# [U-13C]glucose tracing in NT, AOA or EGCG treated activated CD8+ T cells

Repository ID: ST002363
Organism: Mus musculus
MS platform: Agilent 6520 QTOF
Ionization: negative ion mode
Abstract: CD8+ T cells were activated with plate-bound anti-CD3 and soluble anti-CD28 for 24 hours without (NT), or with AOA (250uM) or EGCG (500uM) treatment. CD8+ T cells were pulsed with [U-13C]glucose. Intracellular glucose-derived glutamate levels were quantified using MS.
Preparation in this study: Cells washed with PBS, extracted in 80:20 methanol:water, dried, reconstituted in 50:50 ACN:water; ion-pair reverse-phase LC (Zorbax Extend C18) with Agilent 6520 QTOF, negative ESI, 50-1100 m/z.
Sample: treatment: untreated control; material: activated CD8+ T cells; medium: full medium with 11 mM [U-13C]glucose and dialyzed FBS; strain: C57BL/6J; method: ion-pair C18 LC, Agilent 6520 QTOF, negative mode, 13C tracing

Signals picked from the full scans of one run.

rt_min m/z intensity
0.32 419.009 1.3e3
0.33 331.001 1.2e3
0.33 246.996 1.1e3
0.34 276.994 1.4e3
0.34 321.005 1.2e3
0.34 244.991 1.7e3
0.34 451.012 1.2e3
0.35 437.006 1.2e3
0.36 359.000 1.3e3
0.36 162.988 1.3e3
0.36 393.001 1.2e3
0.38 341.004 1.7e3
0.38 437.011 1.2e3
0.39 307.001 1.2e3
0.39 337.009 1.2e3
0.39 201.801 1.2e3
0.40 291.005 1.6e3
0.40 319.002 1.2e3
0.41 209.003 1.6e3
0.42 241.006 1.5e3
0.42 264.995 1.5e3
0.44 361.003 1.3e3
0.44 162.992 1.4e3
0.44 325.004 1.3e3
0.45 360.997 1.4e3
0.45 305.008 1.2e3
0.45 228.995 1.2e3
0.45 276.998 1.3e3
0.45 395.004 1.2e3
0.46 252.998 1.2e3
0.48 361.000 1.5e3
0.48 273.013 1.2e3
0.49 307.003 1.2e3
0.49 301.003 1.2e3
0.50 419.012 1.3e3
0.50 350.999 1.2e3
0.51 268.997 1.2e3
0.51 162.988 1.2e3
0.51 170.943 1.2e3
0.51 180.988 1.2e3
0.54 373.003 1.6e3
0.54 244.994 1.5e3
0.54 246.999 1.5e3
0.54 264.997 1.3e3
0.54 375.006 1.3e3
0.54 390.998 1.1e3
0.55 433.012 1.2e3
0.55 241.008 1.5e3
0.56 176.998 1.9e3
0.56 244.993 1.4e3
0.56 355.012 1.2e3
0.56 305.010 1.2e3
0.57 359.004 1.3e3
0.58 162.990 1.4e3
0.58 373.004 1.3e3
0.58 305.006 1.2e3
0.60 357.004 1.2e3
0.60 244.991 1.4e3
0.60 419.011 1.2e3
0.60 341.001 1.5e3
0.60 405.008 1.2e3
0.62 223.006 1.1e3
0.62 339.004 1.4e3
0.63 358.999 1.2e3
0.63 309.000 1.6e3
0.64 343.003 1.5e3
0.64 378.999 1.2e3
0.64 323.007 1.5e3
0.65 383.003 1.1e3
0.66 273.013 1.2e3
0.66 278.995 1.2e3
0.66 291.009 1.4e3
0.66 180.987 1.3e3
0.67 337.013 1.2e3
0.67 130.993 1.4e3
0.68 305.010 1.2e3
0.68 291.006 1.4e3
0.68 437.009 1.2e3
0.73 355.008 1.5e3
0.73 264.995 1.4e3
0.73 241.006 1.6e3
0.73 246.996 1.1e3
0.73 360.999 1.3e3
0.74 218.992 1.4e3
0.74 276.996 1.2e3
0.75 162.990 1.2e3
0.75 393.002 1.2e3
0.75 170.943 1.2e3
0.76 244.993 1.7e3
0.77 209.004 1.5e3
0.78 241.007 1.6e3
0.80 191.005 1.3e3
0.81 226.990 2.2e3
0.81 247.000 1.2e3
0.81 373.003 1.2e3
0.82 100.932 1.2e3
0.82 100.959 2.7e3
0.84 226.993 2.0e3
0.86 259.001 1.2e3
0.87 194.992 1.6e3
0.89 355.004 1.2e3
0.89 375.005 1.2e3
0.89 226.987 2.1e3
0.90 96.968 1.3e3
0.90 201.801 1.3e3
0.90 241.003 1.3e3
0.91 339.003 1.2e3
0.97 357.000 1.3e3
0.97 259.000 1.3e3
0.97 252.999 1.2e3
0.97 361.000 1.2e3
0.99 264.995 1.6e3
1.03 337.006 1.2e3
1.04 343.001 1.7e3
1.04 339.002 1.4e3
1.05 375.002 1.2e3
1.06 170.944 1.7e3
1.06 373.004 1.3e3
1.06 337.013 1.2e3
1.07 264.993 1.3e3
1.08 405.007 1.2e3
1.09 419.013 1.2e3
1.10 343.000 1.4e3
1.10 228.996 1.2e3
1.10 296.986 3.2e3
1.10 247.000 1.2e3
1.14 325.002 1.2e3
1.16 226.990 1.7e3
1.16 390.999 1.3e3
1.17 170.943 1.7e3
1.17 246.997 1.3e3
1.17 305.011 1.3e3
1.17 325.007 1.1e3
1.19 373.002 1.5e3
1.20 343.002 1.7e3
1.20 291.007 1.4e3
1.21 389.001 1.2e3
1.22 250.143 1.3e3
1.22 307.004 1.4e3
1.22 383.012 1.2e3
1.22 381.000 1.2e3
1.22 278.990 1.2e3
1.22 515.014 1.2e3
1.22 283.003 1.4e3
1.23 407.008 1.2e3
1.23 226.987 2.4e3
1.23 369.004 1.6e3
1.23 457.009 1.3e3
1.23 378.996 1.3e3
1.23 277.003 1.2e3
1.23 513.016 1.2e3
1.24 415.009 1.6e3
1.24 455.007 1.5e3
1.24 473.008 1.3e3
1.24 191.006 1.2e3
1.24 433.008 1.2e3
1.24 313.001 1.2e3
1.24 431.010 1.2e3
1.24 318.999 1.6e3
1.24 251.002 1.3e3
1.24 228.998 1.3e3
1.25 239.059 3.7e3
1.25 165.040 3.2e3
1.25 259.002 1.8e3
1.25 176.999 1.6e3
1.25 351.002 1.5e3
1.25 321.003 1.4e3
1.25 209.003 1.4e3
1.25 425.007 1.3e3
1.25 489.007 1.2e3
1.25 401.009 1.2e3
1.25 343.003 1.8e3
1.25 397.009 1.4e3
1.25 399.007 1.4e3
1.25 483.015 1.4e3
1.25 511.010 1.2e3
1.25 223.022 1.8e3
1.25 363.000 1.5e3
1.25 262.998 1.2e3
1.25 447.010 1.2e3
1.26 379.002 1.7e3
1.26 423.007 1.4e3
1.26 429.008 1.3e3
1.26 287.004 1.2e3
1.26 517.017 1.1e3
1.26 313.077 2.3e3
1.26 359.000 1.8e3
1.26 319.003 1.7e3
1.26 409.006 1.4e3
1.26 335.004 1.4e3
1.26 411.000 1.3e3
1.26 247.000 1.2e3
1.26 445.008 1.2e3
1.27 373.003 1.8e3
1.27 333.003 1.5e3
1.27 417.009 1.5e3
1.27 321.007 1.5e3
1.27 449.011 1.4e3
1.27 312.997 1.2e3
1.27 325.007 1.2e3
1.27 357.004 1.7e3
1.27 451.012 1.4e3
1.27 363.007 1.3e3
1.27 519.012 1.2e3
1.27 477.009 1.2e3
1.27 401.014 1.5e3
1.27 316.999 1.3e3
1.28 381.005 1.5e3
1.28 289.006 1.3e3
1.28 299.002 1.2e3
1.28 463.013 1.2e3
1.28 241.009 2.1e3
1.28 373.007 2.0e3
1.28 259.002 1.9e3
1.28 391.002 1.7e3
1.28 349.003 1.4e3
1.28 209.005 1.3e3
1.28 367.010 1.3e3
1.28 411.007 1.3e3
1.28 383.007 1.3e3
1.28 327.003 1.3e3
1.28 311.005 1.1e3
1.29 273.012 1.8e3
1.29 305.011 1.5e3
1.29 371.004 1.4e3
1.29 303.007 1.3e3
1.29 365.011 1.2e3
1.29 246.996 1.7e3
1.29 385.001 1.4e3
1.29 435.007 1.3e3
1.29 487.007 1.3e3
1.29 348.999 1.1e3
1.29 250.145 1.9e3
1.29 387.010 1.5e3
1.29 377.003 1.4e3
1.30 343.005 1.8e3
1.30 433.139 1.5e3
1.30 389.007 1.3e3
1.30 363.003 1.3e3
1.30 361.000 1.9e3
1.31 230.997 1.3e3
1.31 471.009 1.2e3
1.31 355.008 2.0e3
1.31 437.010 1.6e3
1.31 276.996 1.5e3
1.32 343.001 1.9e3
1.32 278.992 1.5e3
1.32 281.000 1.4e3
1.32 445.002 1.3e3
1.32 296.988 4.0e3
1.32 353.003 1.5e3
1.32 369.008 1.3e3
1.32 299.001 1.3e3
1.33 180.986 1.3e3
1.33 246.999 1.5e3
1.33 335.001 1.2e3
1.33 114.992 2.2e3
1.33 323.003 1.9e3
1.33 313.005 1.2e3
1.34 287.004 1.3e3
1.34 441.005 1.2e3
1.34 303.003 1.2e3
1.34 241.007 2.0e3
1.34 387.006 1.5e3
1.35 250.998 1.7e3
1.35 381.007 1.2e3
1.35 439.001 1.4e3
1.35 357.005 1.2e3
1.35 180.978 1.9e3
1.36 346.997 1.3e3
1.36 162.838 2.2e3
1.37 160.842 2.9e3
1.37 180.982 1.7e3
1.37 326.029 1.2e3
1.37 289.004 1.3e3
1.37 239.127 1.3e3
1.38 105.960 1.9e3
1.38 234.998 1.4e3
1.38 267.001 1.3e3
1.39 213.009 1.7e3
1.39 276.994 1.6e3
1.39 106.004 1.3e3
1.40 280.996 1.8e3
1.40 199.804 4.0e3
1.40 301.001 2.1e3
1.40 299.003 1.4e3
1.40 415.012 1.4e3
1.40 287.000 1.4e3
1.40 274.998 1.3e3
1.40 367.003 1.3e3
1.40 501.017 1.3e3
1.40 429.007 1.3e3
1.40 292.999 1.2e3
1.40 330.996 1.8e3
1.40 209.003 1.7e3
1.40 447.012 1.5e3
1.40 334.998 1.5e3
1.40 230.999 1.5e3
1.40 457.004 1.4e3
1.40 397.004 1.4e3
1.40 303.007 1.3e3
1.40 459.009 1.3e3
1.40 191.004 1.2e3
1.40 310.997 1.2e3
1.40 100.932 1.2e3
1.41 226.989 3.1e3
1.41 373.005 2.7e3
1.41 355.010 2.4e3
1.41 291.005 2.2e3
1.41 323.007 2.2e3
1.41 268.998 2.1e3
1.41 264.995 2.1e3
1.41 357.001 2.0e3
1.41 218.991 2.0e3
1.41 337.011 1.9e3
1.41 393.003 1.8e3
1.41 244.999 1.8e3
1.41 326.999 1.7e3
1.41 325.002 1.7e3
1.41 423.004 1.7e3
1.41 353.004 1.7e3
1.41 321.006 1.6e3
1.41 407.003 1.5e3
1.41 287.005 1.5e3
1.41 377.000 1.5e3
1.41 256.996 1.4e3
1.41 421.011 1.4e3
1.41 365.008 1.4e3
1.41 471.012 1.3e3
1.41 335.003 1.3e3
1.41 238.996 1.2e3
1.41 311.002 1.2e3
1.41 339.002 1.9e3
1.41 419.011 1.8e3
1.41 318.997 1.7e3
1.41 305.010 1.7e3
1.41 276.998 1.7e3
1.41 251.000 1.7e3
1.41 425.009 1.7e3
1.41 385.003 1.6e3
1.41 389.003 1.6e3
1.41 234.994 1.6e3
1.41 451.007 1.6e3
1.41 317.004 1.6e3
1.41 487.013 1.5e3
1.41 441.004 1.5e3
1.41 329.001 1.5e3
1.41 427.005 1.4e3
1.41 445.005 1.4e3
1.41 303.003 1.3e3
1.41 477.014 1.3e3
1.41 294.996 1.3e3
1.41 313.003 1.3e3
1.41 411.008 1.2e3
1.42 341.003 2.4e3
1.42 360.999 2.2e3
1.42 351.005 1.7e3
1.42 307.000 1.6e3
1.42 363.001 1.6e3
1.42 413.007 1.6e3
1.42 453.009 1.5e3
1.42 433.011 1.5e3
1.42 345.001 1.5e3
1.42 348.999 1.4e3
1.42 531.007 1.3e3
1.42 483.013 1.3e3
1.42 315.004 1.3e3
1.42 283.005 1.2e3
1.42 495.014 1.2e3
1.42 395.001 1.7e3
1.42 401.010 1.6e3
1.42 431.003 1.6e3
1.42 285.001 1.5e3
1.42 246.997 1.4e3
1.42 403.006 1.4e3
1.42 497.017 1.2e3
1.42 525.009 1.1e3
1.42 495.008 1.3e3
1.43 98.949 1.7e3
1.45 255.233 3.7e3
1.46 297.244 3.6e3
1.47 105.991 2.1e3
1.47 313.240 1.2e3
1.48 185.082 4.4e3
1.48 261.135 1.7e3
1.48 489.014 1.3e3
1.48 431.012 1.2e3
1.48 269.213 1.2e3
1.48 457.011 1.2e3
1.49 346.871 1.9e3
1.49 348.870 1.6e3
1.49 413.014 1.8e3
1.49 411.005 1.8e3
1.49 515.011 1.3e3
1.50 160.841 2.9e3
1.50 162.839 2.7e3
1.50 392.998 2.0e3
1.50 439.010 1.7e3
1.50 407.005 1.6e3
1.50 407.257 2.0e3
